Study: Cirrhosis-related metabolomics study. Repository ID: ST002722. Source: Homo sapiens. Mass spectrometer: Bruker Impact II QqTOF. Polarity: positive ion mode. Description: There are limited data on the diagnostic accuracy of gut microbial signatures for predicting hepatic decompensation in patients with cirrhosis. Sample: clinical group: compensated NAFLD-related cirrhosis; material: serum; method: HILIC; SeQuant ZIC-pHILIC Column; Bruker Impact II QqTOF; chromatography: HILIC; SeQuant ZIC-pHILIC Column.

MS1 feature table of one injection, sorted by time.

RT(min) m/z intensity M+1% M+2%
0.17 115.069 6.4e2 - -
0.17 340.035 5.5e2 - -
0.20 168.071 4.9e2 - -
0.22 419.315 4.3e2 - -
0.23 244.191 5.5e2 - -
0.25 403.093 7.2e2 - -
0.26 213.148 3.9e2 - -
0.27 364.044 4.3e2 - -
0.28 168.075 5.5e2 - -
0.28 181.072 4.7e2 - -
0.29 172.134 5.7e2 - -
0.32 313.145 1.2e3 - -
0.33 119.086 6.4e2 - -
0.33 391.286 6.1e2 - -
0.33 229.198 6.0e2 - -
0.33 340.036 5.5e2 - -
0.33 416.213 9.9e2 - -
0.33 297.242 5.8e2 - -
0.33 185.154 4.8e2 - -
0.33 155.107 4.7e2 - -
0.35 329.210 7.6e2 - -
0.35 153.067 6.2e2 - -
0.35 419.316 4.8e2 - -
0.37 663.449 1.0e3 - -
0.37 561.312 4.2e2 - -
0.38 269.245 6.4e2 - -
0.38 345.205 6.3e2 - -
0.38 133.105 5.4e2 - -
0.38 296.115 3.7e2 - -
0.42 128.026 5.7e2 - -
0.45 378.092 6.1e2 - -
0.47 723.938 5.1e2 - -
0.48 171.103 5.1e2 - -
0.48 200.166 4.8e2 - -
0.49 269.246 7.3e2 - -
0.49 251.988 5.3e2 - -
0.49 213.185 5.0e2 - -
0.50 152.083 6.7e2 - -
0.53 119.088 7.1e2 - -
0.53 155.107 5.9e2 - -
